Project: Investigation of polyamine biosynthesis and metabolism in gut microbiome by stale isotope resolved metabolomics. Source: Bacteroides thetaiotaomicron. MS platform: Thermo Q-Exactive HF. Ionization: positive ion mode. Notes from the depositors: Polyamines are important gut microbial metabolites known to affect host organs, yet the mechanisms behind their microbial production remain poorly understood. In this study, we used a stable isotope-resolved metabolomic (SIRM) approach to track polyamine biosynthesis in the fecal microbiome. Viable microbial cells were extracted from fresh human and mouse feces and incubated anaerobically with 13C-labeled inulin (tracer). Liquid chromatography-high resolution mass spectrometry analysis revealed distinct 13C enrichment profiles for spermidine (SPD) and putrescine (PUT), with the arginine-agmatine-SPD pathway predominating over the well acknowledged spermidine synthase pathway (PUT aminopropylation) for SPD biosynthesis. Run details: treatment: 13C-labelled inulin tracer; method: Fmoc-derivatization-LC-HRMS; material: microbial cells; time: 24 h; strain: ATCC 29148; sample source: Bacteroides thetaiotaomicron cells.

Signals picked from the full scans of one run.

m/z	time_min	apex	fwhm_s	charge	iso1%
112.0183	13.21	1.7e6	16	-	-
111.0207	13.25	2.8e6	7	-	-
83.0610	13.26	3.8e6	4	-	-
149.0234	13.27	6.6e6	6	-	-
545.2437	13.28	4.9e6	11	1	38
256.2507	13.28	1.1e6	6	-	-
567.2257	13.28	9.7e5	11	1	38
297.2898	13.30	2.1e6	10	-	-
511.5199	13.30	1.4e6	6	1	40
83.0610	13.31	4.8e6	5	-	-
81.0453	13.31	1.5e6	5	-	-
365.2663	13.31	1.5e6	7	1	22
85.0766	13.32	5.8e6	6	-	-
680.3474	13.32	1.0e6	7	-	-
265.2526	13.34	5.8e6	9	1	20
256.2474	13.34	1.0e6	11	-	-
696.3423	13.34	8.5e5	9	1	59
247.2419	13.34	8.3e5	9	-	-
654.3317	13.35	5.7e6	9	1	37
258.2703	13.35	3.2e6	10	1	7
892.5609	13.35	1.1e6	7	1	46
659.2870	13.35	8.1e5	9	-	-
313.2736	13.36	4.3e6	10	1	23
331.2843	13.38	3.6e6	10	1	20
531.2741	13.39	3.1e6	9	1	40
255.2318	13.39	8.9e5	7	1	24
123.0793	13.40	7.4e6	2	-	-
85.0766	13.40	7.0e6	2	1	5
163.0978	13.40	2.8e6	2	-	-
81.0453	13.40	2.4e6	2	-	-
82.0531	13.40	2.1e6	4	-	-
99.0557	13.40	1.9e6	2	-	-
122.0715	13.40	1.4e6	5	-	-
85.0402	13.40	1.3e6	2	-	-
128.1184	13.41	1.5e6	10	-	-
418.1437	13.47	4.3e6	11	-	-
123.0793	13.47	2.9e6	4	-	-
87.0922	13.47	2.9e6	10	-	-
121.0286	13.47	2.4e6	5	-	-
140.0819	13.47	1.8e6	4	-	-
113.0712	13.47	1.5e6	3	-	-
85.0402	13.47	1.3e6	3	-	-
82.0531	13.47	1.0e6	4	-	-
125.0904	13.47	9.8e5	4	-	-
374.1541	13.48	1.7e6	10	-	-
180.0809	13.49	8.0e5	12	-	-
240.0655	13.50	1.6e6	11	-	-
149.0162	13.50	7.6e5	10	-	-
83.0609	13.51	6.2e6	2	-	-
128.1183	13.51	1.4e6	7	-	-
121.0286	13.52	4.5e6	4	-	-
196.0757	13.52	3.8e6	11	-	-
130.1592	13.52	2.9e6	42	-	-
419.1471	13.52	1.4e6	11	1	21
113.1327	13.53	3.6e6	7	-	-
418.2437	13.53	1.9e6	22	2	65
439.7573	13.56	1.5e6	9	2	45
615.8827	13.56	1.5e6	17	2	50
563.2657	13.56	1.4e6	9	1	31
614.8847	13.57	3.0e6	17	2	72
121.0286	13.58	6.5e6	12	1	8
613.3824	13.58	5.5e6	16	-	-
82.9898	13.58	1.2e6	8	-	-
392.3174	13.58	1.0e6	21	-	-
85.0766	13.59	7.2e6	5	-	-
391.3081	13.59	2.6e6	18	-	-
179.0927	13.59	2.1e6	2	-	-
161.0823	13.59	8.2e5	4	-	-
431.2374	13.60	1.2e6	20	-	-
613.8840	13.62	3.6e6	17	-	-
113.1327	13.63	4.3e6	3	-	-
805.5494	13.63	1.6e6	21	-	-
81.0453	13.64	6.5e6	3	-	-
614.3835	13.64	4.7e6	17	-	-
99.0557	13.64	4.5e6	3	-	-
82.0532	13.64	4.4e6	3	-	-
85.0402	13.64	3.2e6	4	-	-
140.0819	13.64	3.1e6	3	-	-
113.0712	13.64	2.6e6	4	-	-
304.8692	13.64	1.8e6	7	-	-
247.2420	13.64	1.1e6	11	-	-
436.3421	13.65	4.6e6	17	1	29
391.2600	13.65	3.4e6	19	1	23
163.0979	13.65	3.1e6	6	-	-
98.0719	13.65	1.4e6	11	-	-
149.0178	13.65	1.4e6	9	-	-
612.8848	13.65	9.4e5	12	-	-
266.2559	13.65	8.1e5	11	-	-
804.5462	13.66	5.5e6	20	-	-
415.2724	13.66	2.5e6	21	1	14
476.3581	13.67	4.9e6	11	-	-
482.3163	13.67	3.6e6	9	-	-
459.3314	13.67	2.2e6	10	-	-
391.7204	13.67	8.0e5	6	-	-
112.0872	13.68	3.0e6	12	-	-
563.5509	13.68	1.7e6	9	1	42
128.1183	13.68	1.7e6	5	-	-
265.2526	13.69	4.2e6	13	-	-
97.0765	13.69	2.9e6	7	-	-
282.2606	13.69	1.7e6	12	-	-
392.2573	13.69	1.1e6	21	-	-
391.3310	13.69	1.1e6	16	-	-
113.1328	13.70	4.8e6	9	1	11
262.1520	13.70	1.3e6	19	-	-
553.3827	13.70	8.9e5	8	-	-
390.8405	13.70	7.6e5	7	-	-
85.0766	13.71	6.8e6	5	-	-
83.0610	13.71	6.5e6	5	-	-
110.0716	13.71	3.9e6	7	-	-
87.0922	13.71	3.0e6	6	-	-
126.1027	13.71	2.5e6	5	-	-
136.0870	13.71	1.2e6	6	-	-
138.1026	13.71	1.1e6	9	-	-
165.1136	13.71	1.1e6	14	-	-
140.1183	13.71	8.3e5	14	-	-
190.0499	13.72	3.5e6	17	1	12
111.0920	13.72	2.9e6	5	-	-
497.2875	13.72	2.3e6	10	1	38
122.0715	13.72	2.3e6	7	-	-
351.1702	13.72	2.2e6	5	-	-
153.1136	13.72	2.0e6	4	-	-
178.0778	13.72	1.9e6	5	-	-
706.4951	13.72	1.9e6	3	-	-
151.0979	13.72	1.7e6	7	-	-
311.1753	13.72	1.5e6	2	-	-
149.0822	13.72	1.2e6	11	-	-
114.1029	13.72	1.0e6	4	-	-
192.1243	13.72	9.6e5	5	-	-
721.5065	13.72	9.4e5	8	-	-
155.1292	13.72	8.7e5	8	-	-
261.1485	13.73	6.6e6	20	-	-
685.4355	13.73	5.3e6	11	1	63
442.3244	13.73	3.4e6	12	-	-
118.0865	13.73	2.3e6	71	-	-
97.8193	13.73	2.3e6	21	-	-
339.2893	13.73	1.6e6	10	-	-
97.8213	13.73	1.6e6	22	-	-
701.4092	13.73	1.5e6	8	1	54
477.3613	13.73	1.5e6	11	-	-
389.0524	13.73	1.3e6	6	-	-
944.7249	13.73	1.3e6	10	1	72
393.5346	13.73	1.3e6	6	-	-
399.3103	13.73	1.1e6	12	-	-
621.3106	13.73	9.8e5	10	-	-
454.2927	13.73	9.4e5	5	-	-
605.8978	13.73	7.9e5	11	-	-
483.3196	13.73	7.6e5	9	-	-
239.2369	13.75	3.3e6	10	1	26
584.3830	13.75	2.4e6	12	2	63
583.3827	13.75	1.2e6	11	2	115
554.3841	13.75	9.6e5	6	2	60
121.0286	13.76	4.8e6	5	-	-
523.4721	13.76	1.8e6	8	1	38
358.2441	13.76	1.1e6	10	-	-
389.2445	13.76	1.1e6	14	-	-
680.4798	13.77	2.5e6	37	-	-
388.2439	13.77	1.5e6	12	2	46
83.0610	13.79	5.4e6	4	-	-
81.0453	13.79	1.6e6	3	-	-
99.0557	13.79	1.5e6	3	-	-
681.4832	13.81	1.3e6	32	-	-
304.8710	13.82	1.3e6	2	-	-
569.5696	13.82	1.0e6	15	-	-
81.0453	13.86	1.9e6	8	-	-
99.0557	13.86	1.8e6	8	-	-
82.0532	13.89	8.4e5	12	-	-
568.5663	13.90	2.8e6	15	-	-
582.4728	13.90	1.6e6	14	1	40
371.3155	13.90	1.0e6	19	1	29
355.3406	13.90	8.8e5	14	1	15
428.2533	13.91	8.2e5	25	-	-
706.4953	13.94	1.1e6	10	-	-
110.0716	13.96	4.2e6	4	-	-
354.3363	13.96	3.8e6	15	-	-
97.0765	13.96	2.8e6	4	-	-
128.1184	13.96	1.6e6	4	-	-
113.0713	13.96	1.2e6	7	-	-
336.3260	13.98	2.6e6	16	-	-
427.2515	13.98	2.3e6	23	-	-
389.1536	14.02	7.2e6	8	1	30
111.0205	14.02	2.8e6	16	-	-
509.3450	14.02	8.2e5	15	1	31
110.0716	14.03	2.9e6	5	-	-
139.9879	14.03	2.2e6	16	-	-
122.0715	14.03	1.7e6	5	-	-
616.2807	14.03	8.3e5	12	1	38
308.2948	14.04	4.1e6	10	1	23
178.0778	14.04	1.2e6	14	1	20
829.3957	14.04	1.1e6	13	1	60
98.5125	14.05	3.0e6	16	-	-
834.3510	14.05	1.8e6	19	1	56
99.5127	14.05	1.3e6	14	-	-
83.0610	14.08	5.9e6	3	-	-
411.3621	14.08	1.6e6	9	1	32
123.0793	14.11	6.0e6	4	-	-
81.0453	14.11	3.2e6	3	-	-
99.0558	14.11	1.8e6	4	-	-
85.0402	14.11	1.8e6	3	-	-
125.0905	14.12	8.5e5	6	-	-
110.0716	14.13	4.4e6	12	-	-
97.0765	14.13	3.1e6	10	-	-
111.0920	14.13	3.0e6	7	1	9
112.0872	14.13	2.6e6	11	-	-
163.0979	14.13	2.6e6	5	-	-
122.0715	14.13	2.4e6	10	-	-
151.0979	14.13	1.5e6	7	-	-
153.1135	14.13	1.5e6	7	-	-
128.1184	14.13	1.4e6	6	-	-
138.1026	14.13	1.3e6	6	-	-
149.0823	14.13	1.3e6	6	-	-
136.0870	14.13	1.2e6	7	-	-
155.1292	14.13	1.2e6	4	-	-
95.0609	14.13	9.4e5	6	-	-
99.5126	14.15	1.6e6	10	-	-
649.6606	14.16	9.0e5	14	1	57
85.0402	14.17	1.6e6	4	-	-
81.0453	14.17	1.3e6	2	-	-
765.5327	14.17	1.3e6	11	1	51
113.0712	14.17	1.2e6	2	-	-
110.0203	14.18	2.4e6	25	-	-
332.2952	14.18	1.7e6	13	-	-
111.0205	14.21	3.9e6	10	-	-
92.0374	14.21	1.1e6	25	-	-
282.2215	14.22	2.1e6	13	-	-
254.2116	14.23	1.3e6	7	-	-
423.3622	14.23	7.9e5	10	-	-
273.2578	14.23	7.8e5	9	-	-
81.0453	14.25	5.0e6	5	-	-
82.0531	14.25	3.8e6	5	-	-
125.0905	14.25	1.2e6	8	-	-
124.0829	14.25	7.8e5	7	-	-
184.9857	14.27	8.3e5	22	-	-
338.3031	14.31	1.8e6	15	-	-
237.6607	14.31	8.7e5	25	-	-
217.1474	14.31	8.5e5	16	-	-
270.2790	14.32	7.6e5	9	-	-
711.3213	14.33	3.1e6	10	1	65
95.0860	14.33	1.6e6	8	-	-
339.3643	14.33	1.5e6	12	-	-
524.3645	14.33	1.2e6	11	1	48
165.0699	14.33	8.3e5	6	-	-
108.5178	14.33	7.6e5	13	-	-
198.1853	14.34	7.5e6	10	1	14
191.1431	14.34	7.4e6	9	1	14
130.1592	14.34	3.1e6	89	-	-
163.1481	14.34	3.1e6	8	-	-
336.5468	14.34	2.3e6	4	-	-
340.1503	14.34	2.2e6	4	-	-
128.1184	14.34	2.1e6	9	-	-
81.0705	14.34	1.1e6	10	-	-
131.0857	14.34	9.8e5	7	-	-
167.1291	14.34	8.9e5	10	-	-
140.1183	14.34	8.8e5	9	-	-
107.0859	14.34	8.1e5	9	-	-
192.1508	14.34	8.1e5	6	-	-
105.0703	14.34	7.8e5	6	-	-
338.3172	14.35	7.9e6	22	1	24
173.1325	14.35	7.2e6	9	1	14
84.5840	14.35	4.2e6	22	-	-
322.3189	14.35	3.6e6	21	-	-
424.2819	14.35	3.4e6	10	1	24
97.0765	14.35	2.9e6	3	-	-
84.5857	14.35	2.5e6	22	-	-
163.0978	14.35	2.5e6	5	-	-
85.0402	14.35	2.5e6	4	-	-
303.3041	14.35	2.3e6	17	1	21
122.0715	14.35	2.3e6	4	-	-
118.0654	14.35	2.2e6	7	-	-
140.0819	14.35	2.2e6	6	-	-
181.1587	14.35	2.0e6	6	-	-
193.1587	14.35	2.0e6	5	-	-
211.1694	14.35	1.6e6	6	-	-
341.1319	14.35	1.6e6	6	1	30
175.1482	14.35	1.5e6	5	-	-
170.1540	14.35	1.4e6	11	-	-
149.1326	14.35	1.3e6	3	-	-
179.0926	14.35	1.2e6	6	-	-
141.9834	14.35	1.2e6	28	-	-
325.1912	14.35	1.1e6	6	-	-
254.2477	14.35	1.1e6	22	-	-
240.2321	14.35	1.1e6	16	-	-
212.2010	14.35	1.1e6	6	-	-
268.2636	14.35	1.0e6	20	-	-
180.1747	14.35	8.3e5	6	-	-
101.0350	14.35	8.1e5	6	-	-
81.0453	14.36	2.9e6	3	-	-
338.6953	14.36	2.7e6	5	-	-
337.9824	14.36	2.3e6	3	-	-
523.3610	14.36	2.0e6	17	-	-
368.3164	14.36	1.3e6	10	-	-
91.0548	14.36	1.3e6	11	-	-
113.0713	14.36	1.2e6	5	-	-
250.1778	14.36	1.2e6	11	-	-
98.0717	14.36	1.2e6	12	-	-
109.1015	14.36	8.7e5	9	-	-
723.6606	14.38	2.2e6	9	1	56
352.3202	14.39	1.1e6	15	-	-
338.7686	14.41	7.8e5	7	-	-
98.5125	14.42	3.3e6	24	-	-
327.0773	14.44	2.0e6	11	1	26
687.4421	14.45	1.9e6	16	-	-
226.2165	14.45	1.0e6	11	-	-
360.3231	14.46	9.8e5	4	-	-
75.0737	14.47	3.5e6	19	-	-
75.0751	14.47	2.5e6	18	-	-
75.1852	14.47	1.7e6	18	-	-
304.8686	14.47	1.5e6	9	-	-
75.1866	14.48	1.1e6	18	-	-
338.3925	14.48	9.2e5	12	-	-
686.4387	14.49	6.2e6	18	-	-
328.3206	14.50	1.1e6	7	-	-
113.0712	14.52	1.8e6	4	-	-
337.9826	14.52	1.1e6	8	-	-
338.3860	14.52	9.6e5	15	-	-
85.0402	14.53	2.9e6	3	-	-
99.0557	14.53	2.3e6	6	-	-
338.3793	14.54	2.3e6	16	-	-
338.2967	14.54	1.6e6	10	-	-
721.5072	14.54	1.1e6	8	1	45
337.9911	14.54	1.0e6	12	-	-
83.0609	14.55	7.9e6	4	-	-
97.0765	14.56	3.7e6	8	-	-
126.1027	14.56	2.8e6	8	-	-
111.0920	14.56	2.7e6	9	-	-
87.0922	14.56	2.6e6	7	-	-
128.1184	14.56	1.7e6	6	-	-
339.3256	14.56	1.5e6	11	-	-
149.0823	14.56	1.3e6	7	-	-
155.1291	14.56	1.1e6	4	-	-
99.0921	14.56	1.0e6	10	-	-
95.0609	14.56	9.4e5	8	-	-
701.4093	14.57	3.2e6	19	1	51
256.2270	14.57	9.2e5	11	-	-
254.2116	14.57	8.6e5	11	-	-
304.8728	14.58	1.8e6	4	-	-
101.0714	14.62	2.5e6	9	-	-
123.0793	14.63	7.1e6	7	1	7
81.0453	14.63	4.9e6	4	-	-
110.0716	14.63	4.7e6	4	-	-
163.0979	14.63	3.0e6	9	1	8
140.0819	14.63	2.6e6	9	-	-
82.0531	14.63	2.3e6	13	-	-
179.0926	14.63	1.0e6	14	-	-
76.0400	14.63	8.9e5	9	-	-
98.5125	14.65	3.2e6	10	-	-
114.0916	14.65	1.5e6	49	-	-
304.8744	14.65	9.1e5	2	-	-
85.0402	14.69	1.6e6	5	-	-
81.0453	14.70	2.4e6	3	-	-
87.0922	14.70	2.3e6	3	-	-
140.0818	14.70	1.8e6	3	-	-
99.0557	14.70	1.7e6	3	-	-
128.1184	14.70	1.4e6	4	-	-
113.0712	14.70	1.3e6	4	-	-
163.1481	14.71	3.0e6	11	1	13
175.1482	14.71	2.6e6	11	1	15
211.1693	14.71	2.5e6	10	-	-
723.6606	14.71	2.2e6	8	1	58
109.1015	14.71	9.4e5	12	-	-
199.1885	14.71	8.7e5	11	-	-
245.1747	14.72	1.3e6	11	-	-
771.6453	14.72	1.0e6	8	1	59
292.2826	14.72	8.7e5	24	-	-
118.0865	14.74	2.9e6	6	-	-
198.1853	14.75	6.1e6	12	-	-
191.1430	14.75	4.7e6	11	-	-
173.1325	14.75	4.3e6	11	-	-
291.2794	14.75	3.7e6	26	-	-
181.1587	14.75	2.7e6	12	1	16
304.8707	14.75	1.0e6	6	-	-
227.1641	14.75	9.4e5	11	-	-
208.1696	14.76	6.9e6	12	1	14
209.1536	14.76	6.8e6	13	1	15
193.1588	14.76	3.5e6	11	1	16
424.2821	14.76	3.1e6	9	1	26
250.1778	14.76	2.1e6	8	-	-
408.3083	14.77	7.7e6	8	1	25
334.3104	14.77	6.5e6	29	-	-
266.1728	14.77	1.0e6	8	-	-
110.0716	14.78	5.5e6	4	-	-
478.3317	14.78	2.5e6	16	1	33
163.0978	14.78	2.2e6	3	-	-
153.1135	14.78	1.7e6	5	-	-
95.0860	14.78	1.5e6	14	-	-
99.0557	14.78	1.4e6	4	-	-
136.0869	14.78	1.4e6	4	-	-
149.0822	14.78	1.3e6	3	-	-
165.1136	14.78	1.2e6	19	-	-
221.1750	14.78	9.5e5	9	-	-
362.3033	14.78	9.0e5	7	1	28
137.0822	14.78	8.6e5	7	-	-
179.0923	14.78	8.4e5	8	-	-
167.1291	14.78	8.1e5	5	-	-
256.2634	14.79	7.0e6	17	1	19
111.0205	14.79	4.1e6	33	-	-
118.0865	14.79	3.6e6	8	-	-
415.3417	14.79	1.9e6	13	1	30
481.2845	14.79	1.3e6	20	-	-
300.2533	14.79	9.8e5	14	1	20
500.3133	14.80	8.9e5	15	1	43
